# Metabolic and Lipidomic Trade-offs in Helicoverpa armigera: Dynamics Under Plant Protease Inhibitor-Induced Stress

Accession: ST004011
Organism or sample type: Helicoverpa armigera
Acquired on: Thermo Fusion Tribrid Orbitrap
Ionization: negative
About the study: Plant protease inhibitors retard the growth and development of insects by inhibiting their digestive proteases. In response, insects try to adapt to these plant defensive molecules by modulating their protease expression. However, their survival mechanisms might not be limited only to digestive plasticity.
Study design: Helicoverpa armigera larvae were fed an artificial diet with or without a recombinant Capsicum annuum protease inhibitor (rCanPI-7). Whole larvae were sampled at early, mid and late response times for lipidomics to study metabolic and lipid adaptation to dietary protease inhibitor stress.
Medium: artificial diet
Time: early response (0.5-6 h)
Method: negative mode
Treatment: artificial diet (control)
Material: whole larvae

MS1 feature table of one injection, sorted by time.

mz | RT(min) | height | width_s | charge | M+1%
258.916 | 0.07 | 8.4e4 | 15 | - | -
686.751 | 0.07 | 3.9e4 | 7 | - | -
316.801 | 0.07 | 3.8e4 | 5 | - | -
386.841 | 0.07 | 3.7e4 | 7 | - | -
521.773 | 0.07 | 2.7e4 | 7 | - | -
320.886 | 0.07 | 2.6e4 | 12 | - | -
229.874 | 0.07 | 2.4e4 | 8 | - | -
275.879 | 0.07 | 2.3e4 | 7 | - | -
411.880 | 0.07 | 2.1e4 | 18 | - | -
606.813 | 0.07 | 1.3e4 | 8 | - | -
676.795 | 0.10 | 5.5e4 | 12 | - | -
392.895 | 0.10 | 2.7e4 | 19 | - | -
602.791 | 0.10 | 1.7e4 | 10 | - | -
660.718 | 0.10 | 1.2e4 | 7 | - | -
384.862 | 0.11 | 7.2e4 | 26 | - | -
456.861 | 0.11 | 3.7e4 | 20 | - | -
388.873 | 0.11 | 2.3e4 | 14 | - | -
332.869 | 0.13 | 1.4e4 | 17 | - | -
524.848 | 0.14 | 3.5e4 | 24 | - | -
546.839 | 0.14 | 1.5e4 | 15 | - | -
614.826 | 0.19 | 1.2e4 | 26 | - | -
469.912 | 0.35 | 1.7e4 | 22 | - | -
536.884 | 0.36 | 2.6e4 | 21 | - | -
322.904 | 0.36 | 1.8e4 | 24 | 1 | 32
458.879 | 0.37 | 1.8e4 | 20 | 1 | 43
589.901 | 0.37 | 1.3e4 | 16 | 1 | 42
724.798 | 0.37 | 1.1e4 | 24 | - | -
238.931 | 0.38 | 2.4e4 | 22 | - | -
740.846 | 0.38 | 1.0e4 | 18 | - | -
650.868 | 0.40 | 4.2e4 | 21 | - | -
718.855 | 0.40 | 2.6e4 | 20 | 1 | 19
640.839 | 0.40 | 1.7e4 | 21 | - | -
448.859 | 0.40 | 9.3e3 | 11 | - | -
374.906 | 0.41 | 4.7e4 | 20 | - | -
322.913 | 0.41 | 2.9e4 | 22 | - | -
566.903 | 0.41 | 2.0e4 | 14 | - | -
436.877 | 0.41 | 1.8e4 | 20 | - | -
376.903 | 0.41 | 1.6e4 | 21 | - | -
605.887 | 0.41 | 1.2e4 | 17 | - | -
854.830 | 0.41 | 9.6e3 | 17 | - | -
242.943 | 0.42 | 3.1e4 | 20 | - | -
468.896 | 0.42 | 3.0e4 | 21 | - | -
458.888 | 0.42 | 2.1e4 | 19 | - | -
708.826 | 0.42 | 1.2e4 | 21 | - | -
514.893 | 0.44 | 8.1e4 | 21 | - | -
578.868 | 0.44 | 5.1e4 | 19 | - | -
498.915 | 0.44 | 2.0e4 | 21 | - | -
400.909 | 0.44 | 1.9e4 | 19 | - | -
526.876 | 0.44 | 1.7e4 | 16 | - | -
656.885 | 0.45 | 6.0e4 | 21 | - | -
442.893 | 0.45 | 5.5e4 | 21 | 1 | 12
510.881 | 0.45 | 5.4e4 | 19 | 1 | 8
604.871 | 0.45 | 2.3e4 | 19 | - | -
418.830 | 0.45 | 1.7e4 | 19 | - | -
486.817 | 0.45 | 1.2e4 | 18 | - | -
594.864 | 0.45 | 9.1e3 | 20 | - | -
446.905 | 0.46 | 8.9e4 | 21 | - | -
646.856 | 0.46 | 2.7e4 | 17 | 1 | 15
430.928 | 0.46 | 2.1e4 | 22 | - | -
792.859 | 0.46 | 1.8e4 | 17 | - | -
580.865 | 0.46 | 1.7e4 | 16 | - | -
390.892 | 0.46 | 1.7e4 | 20 | 1 | 29
786.842 | 0.46 | 1.7e4 | 17 | - | -
333.938 | 0.46 | 1.3e4 | 21 | - | -
500.852 | 0.46 | 1.2e4 | 19 | - | -
384.884 | 0.46 | 9.3e3 | 13 | - | -
306.919 | 0.48 | 4.7e4 | 21 | - | -
724.872 | 0.48 | 3.3e4 | 19 | - | -
572.851 | 0.48 | 2.0e4 | 16 | - | -
782.831 | 0.48 | 1.5e4 | 11 | - | -
401.925 | 0.48 | 1.5e4 | 21 | - | -
634.890 | 0.48 | 1.4e4 | 20 | 1 | 31
568.840 | 0.48 | 1.3e4 | 19 | - | -
380.872 | 0.48 | 1.0e4 | 22 | - | -
554.805 | 0.48 | 1.0e4 | 21 | - | -
860.847 | 0.48 | 9.5e3 | 20 | - | -
582.880 | 0.49 | 7.0e4 | 21 | 1 | 9
714.844 | 0.49 | 1.9e4 | 16 | - | -
368.889 | 0.49 | 1.9e4 | 12 | - | -
308.916 | 0.49 | 1.5e4 | 21 | - | -
672.859 | 0.49 | 1.5e4 | 18 | - | -
776.814 | 0.49 | 9.3e3 | 15 | - | -
702.877 | 0.49 | 9.1e3 | 8 | - | -
390.901 | 0.50 | 2.7e4 | 22 | - | -
504.864 | 0.50 | 2.3e4 | 16 | - | -
444.890 | 0.50 | 2.1e4 | 19 | - | -
526.865 | 0.50 | 1.6e4 | 18 | - | -
435.893 | 0.50 | 1.4e4 | 21 | - | -
508.877 | 0.50 | 1.1e4 | 13 | - | -
440.889 | 0.50 | 1.0e4 | 10 | - | -
636.827 | 0.50 | 1.0e4 | 16 | - | -
617.155 | 0.53 | 6.3e4 | 4 | - | -
711.221 | 0.56 | 8.9e4 | 8 | 1 | 27
258.062 | 0.56 | 7.3e4 | 6 | - | -
277.057 | 0.56 | 7.0e4 | 7 | - | -
531.121 | 0.56 | 6.8e4 | 6 | - | -
503.105 | 0.56 | 5.9e4 | 8 | - | -
337.078 | 0.56 | 2.9e4 | 8 | - | -
701.192 | 0.56 | 2.6e4 | 6 | - | -
369.068 | 0.56 | 2.3e4 | 6 | - | -
302.052 | 0.56 | 1.1e4 | 7 | - | -
299.064 | 0.59 | 5.2e4 | 7 | - | -
517.178 | 0.59 | 4.9e4 | 8 | - | -
393.060 | 0.59 | 2.9e4 | 9 | - | -
503.162 | 0.59 | 2.8e4 | 7 | - | -
333.059 | 0.59 | 2.4e4 | 8 | - | -
323.029 | 0.59 | 1.6e4 | 12 | - | -
455.102 | 0.62 | 8.3e4 | 9 | - | -
389.131 | 0.62 | 8.0e4 | 7 | - | -
469.118 | 0.62 | 7.5e4 | 9 | - | -
647.146 | 0.62 | 6.4e4 | 7 | - | -
261.023 | 0.62 | 6.1e4 | 7 | - | -
277.120 | 0.62 | 6.0e4 | 9 | - | -
447.115 | 0.62 | 5.7e4 | 11 | - | -
499.134 | 0.62 | 5.5e4 | 7 | - | -
313.114 | 0.62 | 5.4e4 | 9 | - | -
299.099 | 0.62 | 5.2e4 | 9 | - | -
242.080 | 0.62 | 4.9e4 | 7 | - | -
491.141 | 0.62 | 4.6e4 | 9 | - | -
633.130 | 0.62 | 4.6e4 | 7 | - | -
261.960 | 0.62 | 4.5e4 | 9 | - | -
475.146 | 0.62 | 4.4e4 | 9 | - | -
288.084 | 0.62 | 4.0e4 | 9 | - | -
296.100 | 0.62 | 3.7e4 | 9 | - | -
366.152 | 0.62 | 3.4e4 | 7 | - | -
460.147 | 0.62 | 3.4e4 | 11 | - | -
477.126 | 0.62 | 3.3e4 | 7 | - | -
258.146 | 0.62 | 3.1e4 | 9 | - | -
379.100 | 0.62 | 3.1e4 | 9 | - | -
326.125 | 0.62 | 3.0e4 | 9 | - | -
308.099 | 0.62 | 2.7e4 | 7 | - | -
253.093 | 0.62 | 2.5e4 | 9 | - | -
401.124 | 0.62 | 2.3e4 | 9 | - | -
461.152 | 0.62 | 2.3e4 | 7 | - | -
315.109 | 0.62 | 2.1e4 | 14 | - | -
483.237 | 0.62 | 2.1e4 | 13 | - | -
257.079 | 0.62 | 2.0e4 | 9 | - | -
299.078 | 0.62 | 2.0e4 | 9 | - | -
527.080 | 0.62 | 1.9e4 | 11 | - | -
345.120 | 0.62 | 1.7e4 | 9 | - | -
323.125 | 0.62 | 1.7e4 | 11 | - | -
345.083 | 0.62 | 1.7e4 | 11 | - | -
292.141 | 0.62 | 1.5e4 | 9 | - | -
310.094 | 0.62 | 1.4e4 | 9 | - | -
342.120 | 0.62 | 1.3e4 | 7 | - | -
445.147 | 0.65 | 8.2e4 | 11 | 1 | 33
478.140 | 0.65 | 6.8e4 | 9 | - | -
312.985 | 0.65 | 6.7e4 | 7 | - | -
298.115 | 0.65 | 6.7e4 | 5 | - | -
413.049 | 0.65 | 6.5e4 | 9 | - | -
364.091 | 0.65 | 6.0e4 | 7 | - | -
339.142 | 0.65 | 5.9e4 | 5 | - | -
344.136 | 0.65 | 5.5e4 | 7 | - | -
271.070 | 0.65 | 5.4e4 | 7 | - | -
385.141 | 0.65 | 5.0e4 | 9 | - | -
347.990 | 0.65 | 4.6e4 | 5 | - | -
385.162 | 0.65 | 4.3e4 | 7 | - | -
259.130 | 0.65 | 4.1e4 | 11 | - | -
494.168 | 0.65 | 4.0e4 | 7 | - | -
360.087 | 0.65 | 3.9e4 | 11 | - | -
261.029 | 0.65 | 3.8e4 | 7 | - | -
293.115 | 0.65 | 3.7e4 | 13 | - | -
288.061 | 0.65 | 3.6e4 | 7 | - | -
332.016 | 0.65 | 3.5e4 | 5 | - | -
327.024 | 0.65 | 3.4e4 | 7 | - | -
380.973 | 0.65 | 3.4e4 | 7 | - | -
292.068 | 0.65 | 3.0e4 | 11 | - | -
275.104 | 0.65 | 2.9e4 | 11 | - | -
297.120 | 0.65 | 2.9e4 | 9 | - | -
451.125 | 0.65 | 2.8e4 | 13 | - | -
435.224 | 0.65 | 2.5e4 | 13 | - | -
422.112 | 0.65 | 2.5e4 | 11 | - | -
315.072 | 0.65 | 2.4e4 | 11 | - | -
220.083 | 0.65 | 1.9e4 | 7 | - | -
314.173 | 0.65 | 1.8e4 | 9 | - | -
314.125 | 0.65 | 1.8e4 | 9 | - | -
286.178 | 0.65 | 1.8e4 | 7 | - | -
401.184 | 0.65 | 1.7e4 | 11 | - | -
445.157 | 0.65 | 1.6e4 | 7 | - | -
309.023 | 0.65 | 1.6e4 | 16 | - | -
281.051 | 0.65 | 1.6e4 | 13 | - | -
328.188 | 0.65 | 1.5e4 | 7 | - | -
233.078 | 0.65 | 1.2e4 | 7 | - | -
449.204 | 0.65 | 1.1e4 | 11 | - | -
527.022 | 0.68 | 9.1e4 | 7 | - | -
269.088 | 0.68 | 8.7e4 | 9 | - | -
310.115 | 0.68 | 7.9e4 | 11 | - | -
296.883 | 0.68 | 7.9e4 | 7 | - | -
508.183 | 0.68 | 7.9e4 | 7 | - | -
294.156 | 0.68 | 7.7e4 | 9 | - | -
359.082 | 0.68 | 7.5e4 | 9 | - | -
360.090 | 0.68 | 6.7e4 | 7 | - | -
396.947 | 0.68 | 6.3e4 | 7 | - | -
389.110 | 0.68 | 5.8e4 | 9 | - | -
482.168 | 0.68 | 4.8e4 | 9 | - | -
319.104 | 0.68 | 4.4e4 | 11 | - | -
371.006 | 0.68 | 4.3e4 | 7 | - | -
295.067 | 0.68 | 4.2e4 | 9 | - | -
430.173 | 0.68 | 4.2e4 | 5 | - | -
541.242 | 0.68 | 4.2e4 | 7 | - | -
